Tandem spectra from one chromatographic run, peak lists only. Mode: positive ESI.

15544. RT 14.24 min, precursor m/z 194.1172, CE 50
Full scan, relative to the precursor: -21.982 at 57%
<mz>58.0651 76.9547 107.0492 135.0441 194.1173</mz>
<intensity>28 9 25 100 56</intensity>

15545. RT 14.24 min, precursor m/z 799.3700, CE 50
<mz>585.2280 663.6052</mz>
<intensity>100 82</intensity>

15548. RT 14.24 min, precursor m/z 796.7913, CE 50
<mz>445.2094 497.2162 538.2269 553.3110 595.3143 637.3264 654.3597 693.3760 749.4472 759.9011 767.4492 788.4630</mz>
<intensity>51 44 47 66 38 62 96 49 46 53 100 59</intensity>

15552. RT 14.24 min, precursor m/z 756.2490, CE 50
<mz>99.7275 110.0715 136.2435 165.4478 183.6442 212.0773 228.4280 249.4965 485.7978</mz>
<intensity>69 73 71 58 62 61 100 72 67</intensity>

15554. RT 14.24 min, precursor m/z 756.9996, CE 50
<mz>654.3651</mz>
<intensity>100</intensity>

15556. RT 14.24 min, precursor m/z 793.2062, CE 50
<mz>86.3240 96.1673 134.5007 164.2004 301.3979 404.5449</mz>
<intensity>75 85 87 81 83 100</intensity>

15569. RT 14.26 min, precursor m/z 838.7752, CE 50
<mz>110.0714 120.0808 132.9528 306.2984 413.1660</mz>
<intensity>100 67 44 53 46</intensity>

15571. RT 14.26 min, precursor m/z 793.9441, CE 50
<mz>94.1150 104.9660 110.0704 601.2263</mz>
<intensity>83 79 87 100</intensity>

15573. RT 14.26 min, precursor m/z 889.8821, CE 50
<mz>767.4353</mz>
<intensity>100</intensity>

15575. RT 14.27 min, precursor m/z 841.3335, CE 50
<mz>412.2217 445.2095 466.2817 467.1906 476.2654 524.2480 527.7969 536.2980 538.2286 546.2490 553.3089 554.2885 590.3286 607.3419 610.3249 636.3730 636.8459 637.3311 652.3400 654.3574 655.3564 696.3928 736.4054 748.4102 749.4489 750.4315 760.4154 767.4406 768.4471 772.4242 772.9188 779.3994 820.4847</mz>
<intensity>24 18 18 28 21 41 21 28 25 20 46 22 24 21 17 25 24 30 21 100 29 20 27 21 40 26 21 95 30 60 26 23 30</intensity>

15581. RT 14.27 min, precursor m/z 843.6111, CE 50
<mz>410.1476 616.2940 654.3592 767.4443</mz>
<intensity>95 97 97 100</intensity>

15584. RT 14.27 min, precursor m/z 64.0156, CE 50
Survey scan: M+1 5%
<mz>40.3227 41.1045 42.3443 43.0344 44.3430 45.1763 47.2846 47.4640 48.4517 48.6330 49.8498 50.9805 51.3986 51.8583 53.7440 55.0239 55.7035 56.6219 60.0786</mz>
<intensity>100 92 90 90 84 85 90 85 94 79 95 92 88 92 91 86 96 80 84</intensity>

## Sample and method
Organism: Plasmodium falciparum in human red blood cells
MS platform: Thermo Orbitrap Exploris 240
Run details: material: red blood cells; health: infected; time: 12 h; treatment: vehicle (DMSO); strain: PfD7-GFP; chromatography: HILIC; Atlantis Premier BEH Z-HILIC (100 x 2.1mm, 1.7um)
Dataset: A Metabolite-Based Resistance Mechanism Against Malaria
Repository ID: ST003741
